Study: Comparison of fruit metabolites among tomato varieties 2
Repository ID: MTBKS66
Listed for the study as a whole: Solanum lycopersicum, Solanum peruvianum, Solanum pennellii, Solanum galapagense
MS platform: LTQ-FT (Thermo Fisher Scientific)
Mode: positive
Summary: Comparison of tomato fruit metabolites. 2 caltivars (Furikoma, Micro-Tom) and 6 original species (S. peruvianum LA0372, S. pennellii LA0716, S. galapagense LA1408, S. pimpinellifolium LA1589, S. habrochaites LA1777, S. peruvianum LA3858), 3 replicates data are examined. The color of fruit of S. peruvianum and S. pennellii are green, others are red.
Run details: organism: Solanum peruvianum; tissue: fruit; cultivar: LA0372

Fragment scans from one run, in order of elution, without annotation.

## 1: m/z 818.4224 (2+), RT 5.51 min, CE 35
[(786.6479,999) (736.4919,674) (680.0156,523) (1164.4537,352) (778.6274,255) (777.8206,248) (1165.4508,224) (1065.4611,178) (666.1391,169) (744.4465,139) (722.6219,130) (1221.5049,128) (801.4092,125) (994.3979,118) (680.9178,116) (688.0840,110) (800.7161,87) (737.4265,83)]

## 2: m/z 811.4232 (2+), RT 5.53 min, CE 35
[(736.7670,999) (680.3862,622) (737.4861,293) (788.5331,264) (1165.4949,184) (722.8483,148) (666.3945,117) (793.5688,102) (1222.5491,82) (1066.5062,74) (1164.4822,73) (728.0281,71) (1166.4883,60) (802.2121,53) (723.6411,51) (1065.4827,45) (995.4127,45) (681.5118,45)]

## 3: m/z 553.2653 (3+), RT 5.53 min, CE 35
[(690.2888,999) (691.0204,728) (575.4573,551) (631.8847,531) (701.5270,463) (457.1075,444) (532.2769,438) (632.6285,433) (733.0662,378) (533.7413,354) (676.9849,349) (541.5993,342) (621.7455,317) (451.4053,311) (425.9456,300) (542.2808,270) (527.8144,256) (538.4929,250)]

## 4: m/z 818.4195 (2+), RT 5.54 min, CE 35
[(786.5796,999) (1164.5447,327) (679.8588,309) (777.7599,306) (736.2851,292) (736.9540,259) (722.4783,205) (1165.6534,145) (1065.3169,143) (801.1534,141) (1221.5416,132) (680.4637,124) (665.7570,111) (744.5532,104) (778.3861,97) (1358.6112,93) (994.4783,89) (727.7499,73)]

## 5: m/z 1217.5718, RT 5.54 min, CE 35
[(364.2524,999) (1131.1084,694) (395.9407,531)]

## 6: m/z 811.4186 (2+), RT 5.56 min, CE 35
[(736.7619,999) (680.3184,506) (737.4758,307) (1165.5226,234) (788.2916,171) (666.4242,138) (722.8306,137) (681.0280,118) (789.0343,93) (793.7449,86) (1164.5471,77) (1222.5762,71) (1166.5625,68) (1066.5209,65) (995.5267,59) (728.3243,58) (1065.4941,52) (723.4761,37)]

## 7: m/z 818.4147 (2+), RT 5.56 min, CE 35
[(786.6245,999) (736.4992,706) (1164.4978,496) (778.1728,416) (679.8132,398) (1165.5054,173) (801.2552,172) (666.1025,170) (680.4588,133) (1065.4177,115) (744.2571,93) (1221.6145,93) (1066.4712,91) (687.9728,89) (472.2294,86) (722.3680,78) (1358.4855,75) (442.0510,74)]

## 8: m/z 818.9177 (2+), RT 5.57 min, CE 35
[(786.6052,999) (736.5349,667) (680.0825,519) (777.8051,390) (1164.5809,328) (778.5330,233) (1165.5032,226) (787.4647,185) (666.0406,173) (1065.4739,148) (801.0757,138) (722.6187,107) (994.4163,98) (680.9418,89) (688.0775,80) (1221.5017,79) (745.0471,79) (1066.3500,77)]

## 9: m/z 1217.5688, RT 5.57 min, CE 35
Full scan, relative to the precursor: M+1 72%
[(1143.5023,999) (1132.9934,613) (1065.1030,456) (1119.9138,408) (608.5006,182) (1153.5552,171) (917.2152,165) (609.3135,159) (396.7772,104)]

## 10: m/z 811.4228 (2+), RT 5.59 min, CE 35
[(736.8047,999) (680.3505,630) (737.4960,421) (722.8891,220) (1165.4821,201) (788.3052,133) (793.6494,113) (788.9894,94) (666.2537,91) (1066.4030,85) (1222.6417,80) (666.8824,68) (1164.4631,62) (1166.5944,53) (1065.5260,50) (1223.6055,49) (727.9332,42) (995.5281,38)]

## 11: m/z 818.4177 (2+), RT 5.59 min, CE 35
[(786.6351,999) (680.0940,527) (1164.4995,439) (737.0164,396) (736.2581,368) (777.8150,355) (1165.5667,275) (778.4861,252) (744.5620,208) (722.6641,167) (800.9948,163) (1065.4425,156) (665.7820,151) (994.3372,138) (1221.5853,135) (787.4662,127) (472.1889,120) (666.4735,107)]

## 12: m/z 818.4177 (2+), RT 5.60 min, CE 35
[(786.5585,999) (680.0300,472) (736.2653,424) (1164.4742,387) (777.7996,362) (736.8916,264) (801.1104,201) (1065.4867,177) (1221.5461,168) (1165.5762,153) (666.0772,139) (744.2661,127) (778.4065,126) (994.3183,107) (687.7150,90) (472.2418,75) (1222.5206,73) (1358.5854,70)]

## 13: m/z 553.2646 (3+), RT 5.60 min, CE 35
[(690.3297,999) (632.0200,865) (691.0789,859) (541.9542,682) (575.4647,458) (457.1776,439) (676.5380,439) (701.4962,433) (621.9341,403) (533.3222,370) (481.2120,330) (732.8466,318) (460.6997,300) (538.3022,288) (534.2001,276) (733.6604,274) (451.4202,267) (529.4726,254)]

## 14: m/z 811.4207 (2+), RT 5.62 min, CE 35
[(736.9783,999) (680.1707,511) (788.4514,191) (680.9377,185) (1165.5424,171) (722.9872,159) (736.3658,146) (793.6254,123) (666.1884,112) (1164.6776,90) (1222.4937,77) (728.1465,74) (1066.4452,72) (737.8903,60) (1166.4994,51) (666.9316,46) (1221.5146,41) (789.5129,35)]

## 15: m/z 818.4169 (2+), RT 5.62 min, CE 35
[(786.5817,999) (736.5278,716) (680.0249,561) (777.7805,457) (1164.4912,417) (1165.6134,167) (778.3828,160) (1065.3931,160) (665.9240,160) (1221.5344,147) (722.6124,128) (744.3582,125) (801.4585,118) (687.6773,101) (472.3274,85) (1358.5492,84) (800.8126,79) (994.4730,65)]

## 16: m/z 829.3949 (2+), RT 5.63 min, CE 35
[(583.2886,999) (1058.3607,395) (709.8518,291) (812.1603,260) (1075.3618,250) (584.3199,176) (1057.4048,150) (710.4592,112) (978.3745,109) (1059.3274,101) (680.3632,99) (632.0020,99) (692.3965,95) (1076.3929,87) (707.4749,86) (701.0739,84) (960.2682,80) (797.2322,73)]

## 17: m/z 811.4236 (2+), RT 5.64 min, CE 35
[(736.8467,999) (680.2666,457) (737.5609,288) (722.8430,223) (666.3619,214) (788.6119,209) (1165.5339,196) (680.9630,159) (793.6737,113) (1164.5121,73) (1222.5896,63) (1066.5544,62) (723.5574,61) (1166.5444,61) (1065.5869,53) (728.2277,46) (667.1662,37) (794.3650,36)]

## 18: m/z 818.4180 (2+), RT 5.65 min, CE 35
[(786.6257,999) (736.5300,660) (680.0688,521) (1164.4552,387) (777.8597,342) (778.6274,222) (1165.5251,207) (722.6120,184) (744.7057,167) (1065.5812,165) (665.9699,165) (801.0558,154) (1221.4839,141) (787.5582,138) (737.4345,103) (688.0423,103) (1222.5544,102) (1066.6074,91)]

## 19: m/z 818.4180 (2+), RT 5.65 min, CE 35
[(786.4431,999) (680.0068,795) (736.2684,743) (777.9872,642) (1164.4725,618) (787.0466,385) (1065.4056,277) (736.8834,271) (666.0549,256) (1165.6053,231) (1221.4320,222) (801.5447,198) (744.2123,157) (994.3920,136) (687.6454,134) (439.9993,119) (472.1707,114) (800.7291,104)]

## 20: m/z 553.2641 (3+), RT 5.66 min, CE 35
[(690.5483,999) (632.5344,295) (533.6617,290) (631.7877,282) (676.4894,280) (622.0346,245) (733.1642,224) (575.5306,221) (701.5403,203) (425.9692,193) (457.1751,187) (541.9622,179) (691.4737,163) (747.0165,152) (681.7094,150) (529.4943,146) (460.7275,143) (451.3516,118)]

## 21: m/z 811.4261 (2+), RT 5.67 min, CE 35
[(737.0443,999) (680.4629,396) (788.5008,185) (736.4313,166) (1165.4993,162) (723.0760,109) (666.1843,93) (1164.5068,83) (1066.4573,73) (679.7903,73) (1222.5216,68) (793.5651,64) (728.0862,64) (1166.5378,46) (681.4056,37) (995.5386,34) (666.9489,34) (1065.4370,33)]

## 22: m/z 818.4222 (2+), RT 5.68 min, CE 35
[(786.6160,999) (736.3284,463) (1164.4385,446) (778.2711,407) (679.8016,300) (737.0131,263) (777.5458,237) (680.4131,193) (801.1614,168) (1165.5271,162) (1065.4109,162) (1221.4906,126) (994.4310,122) (665.8333,107) (744.4167,100) (722.4083,93) (472.3229,78) (1066.4878,73)]

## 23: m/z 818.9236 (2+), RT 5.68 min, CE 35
[(786.6266,999) (736.4730,617) (1164.4482,328) (778.4356,311) (679.7861,278) (680.4233,276) (777.7335,219) (1165.4838,183) (1065.3762,145) (787.4817,116) (1221.5017,115) (801.5536,114) (744.6454,103) (994.4702,94) (665.7581,88) (1222.5977,82) (1066.3566,79) (737.4594,68)]

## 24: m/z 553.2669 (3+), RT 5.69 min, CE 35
[(632.0762,999) (690.9665,931) (690.2763,873) (575.4155,618) (701.5505,531) (733.1078,465) (622.0067,465) (676.6091,454) (541.7691,399) (425.8231,378) (527.8578,345) (533.6649,327) (529.5611,320) (681.7380,308) (481.1627,305) (538.4486,296) (542.4522,265) (456.9470,254)]

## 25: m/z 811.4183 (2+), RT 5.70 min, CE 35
[(737.0446,999) (680.2018,457) (788.4960,272) (736.4381,267) (1165.4824,180) (681.0131,153) (723.0870,119) (666.2521,113) (1164.4954,106) (793.9944,90) (1222.4441,87) (1066.4348,76) (1166.4882,68) (737.9055,60) (1221.4749,56) (727.8834,48) (793.2698,47) (1065.4900,45)]

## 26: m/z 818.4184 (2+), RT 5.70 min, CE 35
[(786.6046,999) (680.0607,635) (1164.4841,561) (777.7543,512) (736.2761,483) (736.8941,347) (744.7798,227) (666.0667,221) (778.4686,213) (1221.5507,190) (722.6591,189) (1065.4609,186) (1165.6191,185) (994.4511,171) (801.6129,171) (472.2943,124) (1358.4374,121) (800.7595,101)]

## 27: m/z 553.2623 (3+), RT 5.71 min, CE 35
[(690.5327,999) (632.0096,572) (575.4368,396) (701.5217,384) (733.0272,302) (541.6852,274) (676.3068,204) (621.9794,194) (529.4949,187) (538.2481,184) (747.0632,182) (481.2845,168) (527.5807,168) (457.0434,165) (677.0573,164) (668.2541,159) (504.9043,145) (531.9500,141)]

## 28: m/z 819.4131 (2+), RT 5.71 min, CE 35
[(786.8602,999) (736.7481,830) (778.2863,549) (680.2268,515) (1165.5573,449) (787.6035,419) (801.5148,310) (737.5002,252) (1164.5049,208) (666.2734,207) (722.9830,191) (680.9910,188) (1066.4771,168) (1166.5399,164) (1222.5638,163) (779.0494,160) (745.1166,151) (1359.5153,116)]

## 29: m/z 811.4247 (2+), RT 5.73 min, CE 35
[(736.9228,999) (680.2663,419) (1165.4949,169) (788.2668,161) (681.0288,140) (666.5255,104) (722.7933,99) (737.8917,90) (793.7310,83) (1222.5110,79) (1066.5217,67) (1164.3422,58) (728.0650,56) (1166.6514,56) (788.8775,47) (995.5170,36) (794.5535,36) (723.4921,36)]

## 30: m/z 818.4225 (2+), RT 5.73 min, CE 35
[(786.5949,999) (736.4855,626) (679.9547,447) (1164.5212,431) (777.8431,371) (1065.5190,198) (1165.6259,158) (666.0847,146) (1221.5259,132) (744.3510,128) (722.5314,118) (472.2529,106) (994.3467,87) (801.4652,85) (1358.5538,81) (800.7780,77) (778.5200,71) (442.0261,60)]

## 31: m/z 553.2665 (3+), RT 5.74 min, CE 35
[(690.5009,999) (631.9958,585) (542.0273,446) (575.5928,445) (676.3156,252) (733.1176,238) (681.6385,235) (691.5286,232) (547.5802,215) (532.2488,202) (457.1628,196) (425.8207,166) (451.6616,165) (529.1453,164) (481.4493,161) (460.8821,158) (701.3449,157) (533.9332,156)]

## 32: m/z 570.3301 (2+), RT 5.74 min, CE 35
[(541.5472,999) (561.3603,101) (492.0176,67) (548.4742,66) (506.0756,66) (539.5383,64) (483.0481,62) (562.0054,37) (449.0573,24)]

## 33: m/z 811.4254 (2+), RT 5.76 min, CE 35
[(736.7545,999) (680.3943,580) (737.4952,372) (788.5674,229) (1165.5042,205) (666.2177,153) (722.9760,133) (794.0723,96) (1164.5573,83) (1222.5920,79) (802.2001,75) (1066.4308,70) (1166.5120,59) (681.3880,51) (1065.3413,51) (1067.5305,50) (728.1037,37) (1223.5551,35)]

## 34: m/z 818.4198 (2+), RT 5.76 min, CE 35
[(787.0184,999) (786.3376,861) (680.0594,794) (778.6274,471) (1164.4934,469) (736.4162,456) (777.7730,415) (737.1193,412) (1165.5444,368) (1065.5149,227) (744.5997,188) (801.5457,166) (1222.5803,153) (722.5458,146) (665.8376,130) (1221.4724,126) (472.2801,120) (1066.6028,117)]

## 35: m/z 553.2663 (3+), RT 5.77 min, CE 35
[(690.2951,999) (691.0644,899) (631.8899,798) (676.5693,608) (541.8661,589) (622.0217,477) (733.1635,432) (701.5045,430) (533.5700,411) (532.2100,398) (425.8473,355) (538.3366,341) (681.6625,328) (457.0167,296) (575.2197,283) (468.1393,240) (575.8307,214) (481.1746,196)]

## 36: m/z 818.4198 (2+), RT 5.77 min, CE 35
[(786.5417,999) (736.4673,572) (777.8179,490) (679.8412,413) (1164.4810,404) (666.1144,203) (680.4604,196) (1065.4764,183) (1221.5724,172) (1165.5209,170) (778.5630,133) (744.4133,124) (994.4532,117) (800.7822,114) (801.4595,104) (722.5773,91) (472.2473,87) (1358.6613,84)]

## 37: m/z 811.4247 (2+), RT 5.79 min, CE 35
[(736.9312,999) (680.2012,415) (788.2701,161) (1165.5710,145) (680.9763,139) (666.2468,96) (722.7885,93) (1164.6233,84) (1222.6248,76) (793.7231,72) (1066.4526,53) (723.5635,51) (789.0193,50) (1166.5312,46) (728.6321,45) (737.8943,44) (995.4700,36) (1065.4203,34)]

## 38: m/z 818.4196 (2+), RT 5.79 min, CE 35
[(786.5752,999) (736.4809,677) (679.9724,494) (1164.4502,425) (777.8527,365) (666.0036,175) (1065.4231,175) (744.3657,156) (1165.4635,146) (801.4756,144) (1221.4336,122) (722.3724,104) (778.4796,100) (1222.3740,86) (994.4988,84) (442.0176,78) (764.2073,67) (472.3748,67)]

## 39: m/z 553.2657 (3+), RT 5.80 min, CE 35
[(690.3015,999) (632.0513,747) (691.0612,719) (575.4981,511) (542.0773,408) (676.5093,386) (538.4714,382) (733.0884,381) (621.9319,369) (457.0615,324) (532.2651,303) (701.3475,249) (529.5133,237) (460.8194,230) (681.6887,223) (533.3724,220) (425.7115,213) (746.9981,208)]

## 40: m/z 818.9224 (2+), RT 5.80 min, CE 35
[(736.5870,999) (786.3592,991) (787.0270,811) (778.1819,612) (1164.4653,599) (679.7933,517) (680.4354,410) (1165.5134,372) (801.5587,287) (1065.4701,261) (777.5059,189) (744.5176,186) (722.6061,176) (665.7698,169) (1221.4823,138) (994.4638,136) (666.4011,130) (737.4007,122)]

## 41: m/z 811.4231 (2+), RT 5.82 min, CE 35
[(736.7862,999) (680.3824,587) (737.4788,373) (788.5114,236) (1165.5471,235) (666.3441,195) (722.9316,172) (1222.4631,75) (794.1254,73) (1066.4254,71) (1164.5089,64) (1166.5602,53) (681.4742,51) (995.4307,46) (728.5168,45) (727.7941,45) (793.4380,39) (1065.3318,38)]

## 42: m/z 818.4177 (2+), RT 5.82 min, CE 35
[(786.5195,999) (736.5116,660) (680.0496,540) (777.9756,519) (1164.4341,375) (722.5970,144) (1221.5284,143) (801.1726,141) (1165.4761,139) (1065.4596,135) (472.2253,101) (994.3643,78) (665.7591,76) (1358.5345,74) (441.9371,72) (1222.4652,70) (744.1502,67) (687.7567,66)]

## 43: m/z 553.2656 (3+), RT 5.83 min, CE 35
[(690.5441,999) (631.7512,454) (676.5928,402) (541.7909,381) (538.4733,291) (632.4937,271) (701.5748,255) (622.0665,241) (691.4164,232) (575.9738,217) (532.0963,209) (457.0577,209) (732.8440,206) (575.2527,191) (451.5262,179) (746.8206,173) (425.7571,172) (533.8066,171)]

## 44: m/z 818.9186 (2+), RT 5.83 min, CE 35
[(786.6509,999) (680.1299,557) (736.3481,490) (1164.4510,420) (777.8605,344) (736.9991,333) (1165.5210,215) (778.5812,187) (666.0840,184) (1065.4813,181) (801.5160,165) (1221.5137,160) (722.5438,133) (787.4991,113) (744.5596,113) (994.4277,110) (800.8086,105) (472.2698,98)]

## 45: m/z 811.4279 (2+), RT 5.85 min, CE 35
[(736.8157,999) (680.4772,558) (737.5395,259) (788.5087,235) (1165.5603,174) (723.0886,121) (666.2872,97) (1164.5182,74) (1222.5099,73) (728.1493,67) (1066.3896,62) (666.8879,54) (794.0035,53) (1166.5835,51) (1221.3826,38) (802.1744,36) (1065.3950,36) (793.2613,33)]

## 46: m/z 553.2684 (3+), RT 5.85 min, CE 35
[(690.2274,999) (631.9843,992) (690.9464,960) (541.8015,500) (575.5123,495) (701.5287,460) (676.9767,432) (676.2988,412) (732.8626,374) (621.9813,339) (425.9575,314) (457.0416,301) (538.3696,295) (466.5371,282) (529.4166,267) (481.1602,261) (468.0358,256) (533.6099,236)]

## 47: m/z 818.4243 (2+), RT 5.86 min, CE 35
[(786.6237,999) (736.5244,567) (680.0457,493) (1164.5109,341) (777.8048,318) (665.9715,213) (1165.5548,192) (801.1417,177) (1065.4407,161) (1221.3684,130) (994.3707,125) (472.1733,96) (778.4896,85) (439.9842,84) (744.1726,83) (1066.4683,82) (1222.6229,76) (1358.5316,64)]

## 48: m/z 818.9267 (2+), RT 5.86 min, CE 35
[(786.5900,999) (736.5421,778) (778.1175,509) (680.0779,442) (1164.5317,385) (1165.5408,194) (1065.4214,182) (666.1047,176) (801.1173,175) (744.5620,158) (1221.5305,146) (787.4666,135) (722.5494,125) (777.4427,97) (994.4512,91) (778.9907,88) (1066.5500,85) (687.9698,84)]

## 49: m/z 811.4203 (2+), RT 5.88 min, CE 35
[(736.9621,999) (680.2305,385) (788.5362,169) (1165.5273,157) (681.0170,138) (666.3196,99) (793.6796,85) (722.7581,72) (737.9147,64) (1164.4978,63) (1066.4404,62) (728.1596,56) (1222.5475,56) (723.3769,54) (1166.6387,42) (1065.4316,35) (667.1423,28) (1223.5287,27)]

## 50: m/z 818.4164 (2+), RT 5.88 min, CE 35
[(786.6502,999) (736.5303,856) (1164.5618,406) (679.7714,323) (778.3098,323) (1165.5299,322) (680.5081,284) (666.0418,250) (777.6298,225) (1065.4080,198) (744.4934,195) (1221.5198,164) (722.6382,141) (787.4517,136) (801.4393,117) (994.3277,116) (472.2929,114) (737.4869,108)]

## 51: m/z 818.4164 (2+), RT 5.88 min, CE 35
[(786.5733,999) (736.5574,827) (777.9361,665) (680.0376,567) (1164.4668,533) (801.0702,280) (1165.5797,237) (1065.4774,199) (1221.5762,158) (665.9255,152) (472.2448,131) (744.2966,129) (1066.5302,114) (722.4324,96) (1358.4623,91) (994.4394,80) (1222.5875,71) (687.7437,65)]

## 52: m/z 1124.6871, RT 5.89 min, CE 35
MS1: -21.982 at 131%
[(1066.6061,999) (1106.6226,276) (1065.5903,183) (995.5747,64) (1096.5852,39) (1038.5496,37) (1067.6566,34) (1105.5601,28)]

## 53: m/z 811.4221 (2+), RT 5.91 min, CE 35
[(736.8004,999) (680.3884,685) (737.4936,367) (788.4694,272) (723.0442,195) (1165.5780,175) (666.1843,161) (1164.7820,117) (794.1633,98) (1222.5815,97) (1066.5188,85) (1166.5950,74) (667.0234,72) (793.4470,67) (728.1855,63) (995.4716,55) (1221.6737,44) (1065.4357,40)]

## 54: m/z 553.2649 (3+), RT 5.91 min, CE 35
[(690.3300,999) (632.0018,889) (691.0034,576) (676.5897,495) (541.7266,433) (733.0524,378) (457.1599,344) (575.4374,336) (681.5302,308) (746.9559,284) (425.8185,270) (451.4195,245) (538.3441,209) (527.7122,198) (702.0865,197) (481.0627,190) (529.3311,188) (622.5275,182)]

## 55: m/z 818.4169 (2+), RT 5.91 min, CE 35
[(786.6095,999) (736.4442,735) (680.0424,502) (1164.4923,382) (777.7828,330) (1065.5721,215) (778.5062,210) (1165.5706,174) (666.0151,161) (1221.6204,157) (801.3687,154) (744.2127,93) (722.3382,91) (800.6735,90) (994.4104,90) (808.5272,87) (1222.5098,76) (795.6964,62)]

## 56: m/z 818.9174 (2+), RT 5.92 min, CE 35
[(736.5799,999) (786.3773,850) (680.0046,751) (787.0250,684) (778.0123,669) (1164.4846,547) (1165.4834,343) (1065.4481,255) (665.9834,241) (722.6445,226) (801.0796,199) (744.5737,194) (994.4310,181) (1221.5093,179) (1066.4700,115) (801.9651,114) (1222.6277,112) (472.1978,110)]

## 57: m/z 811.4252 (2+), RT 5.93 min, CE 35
[(736.7917,999) (680.2047,563) (737.5327,450) (788.4992,286) (1165.4885,213) (722.9346,210) (680.9853,168) (666.4682,161) (794.1255,112) (1164.4878,92) (1166.5410,81) (1066.5122,72) (1222.4757,70) (728.6373,53) (995.4204,46) (1221.7454,45) (793.2685,36) (1065.4170,36)]

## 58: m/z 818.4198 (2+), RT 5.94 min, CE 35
[(786.5574,999) (736.5006,614) (679.9709,527) (1164.4429,405) (777.8266,351) (1065.4526,195) (1165.4922,155) (1221.4541,150) (666.0400,141) (722.6078,125) (744.6004,119) (801.5005,111) (778.4762,110) (800.7634,90) (472.3033,85) (994.3907,83) (1358.5864,72) (1222.4780,64)]

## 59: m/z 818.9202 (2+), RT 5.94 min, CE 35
[(786.6636,999) (736.5948,759) (778.0571,475) (1164.5282,426) (679.8533,415) (680.5375,319) (1165.5823,292) (801.1529,192) (1065.4185,171) (787.4268,162) (665.9095,158) (1221.4480,149) (994.4511,143) (722.5184,137) (1222.5211,101) (472.2114,95) (744.3207,93) (1066.4478,85)]

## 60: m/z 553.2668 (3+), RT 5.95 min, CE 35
[(690.5224,999) (541.7645,450) (632.5162,345) (676.5138,344) (631.7371,294) (575.5071,290) (701.5416,258) (733.0736,253) (533.7407,222) (532.4216,213) (457.2551,205) (426.0392,200) (538.4219,195) (489.5128,162) (622.6204,132) (504.3467,125) (746.8720,121) (468.0567,120)]
